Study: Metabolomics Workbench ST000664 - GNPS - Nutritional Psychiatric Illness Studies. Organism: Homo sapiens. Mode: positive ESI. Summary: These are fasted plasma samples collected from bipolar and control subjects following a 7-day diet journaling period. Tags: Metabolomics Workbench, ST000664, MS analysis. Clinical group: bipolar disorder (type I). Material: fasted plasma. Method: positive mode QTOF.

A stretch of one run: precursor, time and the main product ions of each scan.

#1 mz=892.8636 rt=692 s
strong (>30%): 593.5841 619.6004 892.8577
medium (5-30%): 577.5173 591.5690 605.5497 621.6157 647.6331 827.6503 857.7115 875.8455
weak (<5%): 323.1060 369.3500 549.4905 563.5332 565.5506 575.3815 845.6802

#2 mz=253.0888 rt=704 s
strong (>30%): 59.0632 116.9683 195.0359
medium (5-30%): 134.9787 253.0889
weak (<5%): 88.9382 114.9514 152.9888

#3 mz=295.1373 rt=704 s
strong (>30%): 116.9682 195.0359 237.0828
medium (5-30%): 134.9778
weak (<5%): 152.9896 295.1379

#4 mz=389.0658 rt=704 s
strong (>30%): 195.0359
medium (5-30%): 116.9685 371.0536 389.0634
weak (<5%): 134.9779 152.9886

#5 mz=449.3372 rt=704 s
strong (>30%): 59.0633 449.3367
medium (5-30%): 116.9645 195.0347
weak (<5%): 59.0847 197.0403 217.0140 238.9996 254.0910 320.9904 361.0501 388.9220 405.0212 431.2617

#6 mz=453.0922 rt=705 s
strong (>30%): 217.0190 259.0637 453.0911

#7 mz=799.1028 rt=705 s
strong (>30%): 217.0171 411.0452 605.0738
medium (5-30%): 799.1002
weak (<5%): 393.0316 587.0573

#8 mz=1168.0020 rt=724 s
strong (>30%): 429.3712 445.3663 1167.9944
medium (5-30%): 503.4193
weak (<5%): 430.3775

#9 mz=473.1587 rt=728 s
strong (>30%): 195.0361 237.0831
medium (5-30%): 116.9678 279.0921 473.1563
weak (<5%): 134.9790 152.9886

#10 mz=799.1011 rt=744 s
strong (>30%): 217.0175 411.0462 605.0744
medium (5-30%): 799.1016
weak (<5%): 393.0345 587.0657

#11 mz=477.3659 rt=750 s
strong (>30%): 59.0628 477.3689
medium (5-30%): 195.0350 217.0190 283.2235 314.9854 417.0563 460.2813
weak (<5%): 116.9686 133.0872 151.9670 223.0302 226.9886 239.0009 241.1040 263.0171 269.0361 283.1364 356.9353 356.9980 372.9414 372.9836 390.9954 416.9456 416.9874 417.0840 433.0625 442.3369

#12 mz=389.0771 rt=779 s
strong (>30%): 195.0359
medium (5-30%): 116.9680 371.0541
weak (<5%): 134.9787

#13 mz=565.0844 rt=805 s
strong (>30%): 371.0530
medium (5-30%): 195.0354 329.0085 565.0801
weak (<5%): 116.9673 268.9478 310.9964 353.0427

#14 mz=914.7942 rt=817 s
strong (>30%): 914.7981
medium (5-30%): 59.0628
weak (<5%): 829.6942 832.5707

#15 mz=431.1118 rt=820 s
strong (>30%): 195.0358 237.0832
medium (5-30%): 116.9680 431.1116
weak (<5%): 134.9786

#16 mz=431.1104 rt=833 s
strong (>30%): 195.0356 237.0828
medium (5-30%): 116.9681 431.1117
weak (<5%): 134.9786

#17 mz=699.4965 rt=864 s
strong (>30%): 699.4918
medium (5-30%): 579.5345 601.5137
weak (<5%): 120.9663 447.2531

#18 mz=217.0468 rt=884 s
strong (>30%): 98.9759 158.0123
medium (5-30%): 157.0210
weak (<5%): 155.0699 176.0230

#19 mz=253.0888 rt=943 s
strong (>30%): 59.0631 116.9683 195.0360
medium (5-30%): 134.9784 253.0891
weak (<5%): 88.9375 114.9524 152.9890

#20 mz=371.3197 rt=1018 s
strong (>30%): 59.0627 116.9679 195.0354
medium (5-30%): 134.9790 232.9832 268.2634 268.9503 293.0041 310.9973 329.0066 353.0470
weak (<5%): 129.0558 184.8540 267.0005 295.0004 354.3778

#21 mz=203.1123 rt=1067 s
strong (>30%): 82.9989 101.0092 143.0543
medium (5-30%): 101.9512 111.0038 119.0195 143.0191 143.0376 161.0343 161.0662 203.1119
weak (<5%): 84.0013 98.9747 102.9660 125.0294 125.0733 142.0360 142.9718 142.9803 162.0096 167.0825 173.1086

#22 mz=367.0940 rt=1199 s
strong (>30%): 59.0625 309.0401 367.0933
medium (5-30%): 340.0796
weak (<5%): 195.0305 263.0180 278.9059 307.9710 340.1011 350.3040
